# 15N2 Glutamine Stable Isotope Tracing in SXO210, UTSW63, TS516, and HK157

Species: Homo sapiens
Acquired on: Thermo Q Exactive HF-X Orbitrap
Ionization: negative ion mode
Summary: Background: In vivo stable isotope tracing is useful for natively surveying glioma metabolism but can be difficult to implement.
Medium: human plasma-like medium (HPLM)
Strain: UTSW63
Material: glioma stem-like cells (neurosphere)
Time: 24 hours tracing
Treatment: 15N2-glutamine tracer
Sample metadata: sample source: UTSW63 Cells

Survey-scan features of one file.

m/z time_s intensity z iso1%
210.913 194 1.8e5 - -
99.006 194 1.5e5 - -
332.173 194 5.4e4 - -
161.018 194 4.6e4 - -
150.988 196 7.0e4 - -
140.986 196 6.6e4 - -
124.991 196 5.3e4 - -
137.029 196 5.2e4 - -
214.022 196 4.4e4 - -
212.010 196 4.3e4 - -
790.560 196 4.3e4 - -
168.031 197 2.8e5 - -
85.004 197 9.3e4 - -
239.059 197 6.6e4 - -
94.985 197 4.3e4 - -
130.051 197 4.2e4 - -
114.936 198 3.4e5 - -
196.064 198 3.0e5 - -
265.148 198 2.7e5 - -
168.987 198 1.3e5 - -
348.038 198 9.9e4 - -
236.096 198 8.9e4 - -
127.003 198 8.7e4 - -
193.026 198 8.1e4 - -
109.025 198 7.5e4 - -
139.978 198 6.8e4 - -
208.056 198 5.9e4 - -
812.544 198 5.4e4 - -
185.057 198 5.2e4 - -
87.047 198 4.8e4 - -
844.607 198 4.1e4 - -
159.066 198 3.8e4 - -
95.980 199 4.8e5 - -
231.974 199 3.2e5 - -
138.987 199 2.5e5 - -
153.020 199 1.4e5 - -
157.989 199 1.1e5 - -
196.026 199 1.0e5 - -
168.999 199 7.9e4 - -
136.943 199 7.6e4 - -
107.996 199 7.5e4 - -
202.907 199 6.9e4 - -
181.009 199 5.6e4 - -
305.215 199 5.3e4 - -
156.007 199 5.1e4 - -
157.006 199 4.7e4 - -
133.999 199 4.5e4 - -
74.962 199 4.3e4 - -
156.993 199 4.3e4 - -
222.053 199 4.2e4 - -
314.927 199 4.1e4 - -
72.993 200 6.6e5 - -
96.977 200 2.9e5 - -
100.004 200 2.5e5 - -
160.015 200 2.1e5 - -
87.020 200 9.8e4 - -
206.010 200 7.8e4 - -
137.991 200 7.7e4 - -
246.057 200 6.8e4 - -
152.017 200 6.5e4 - -
236.021 200 5.5e4 - -
888.569 200 4.2e4 - -
115.003 200 4.2e4 - -
141.048 200 4.1e4 - -
164.049 200 3.9e4 - -
211.965 201 2.4e5 1 10
192.957 201 2.3e5 - -
173.957 201 2.1e5 - -
171.066 201 1.5e5 - -
270.935 201 7.9e4 - -
241.217 201 7.4e4 - -
196.900 201 5.6e4 - -
224.930 201 4.8e4 - -
190.895 201 4.8e4 - -
154.966 201 4.6e4 - -
141.013 201 4.0e4 - -
172.098 201 3.9e4 - -
94.998 203 1.8e5 - -
198.954 203 1.4e5 - -
194.940 203 1.1e5 - -
168.999 203 1.1e5 - -
168.949 203 7.2e4 - -
310.902 203 6.5e4 - -
144.002 203 4.9e4 - -
158.126 203 4.5e4 - -
236.078 203 4.3e4 - -
176.983 204 5.4e5 - -
154.947 204 4.8e5 - -
204.913 204 1.2e5 - -
277.184 204 8.0e4 - -
236.105 204 7.4e4 - -
225.007 204 5.6e4 - -
201.113 204 5.5e4 - -
178.963 204 5.0e4 - -
220.944 204 4.6e4 - -
183.004 204 4.1e4 - -
305.033 204 4.0e4 - -
124.997 205 1.0e5 - -
214.939 205 7.4e4 - -
254.906 205 6.8e4 - -
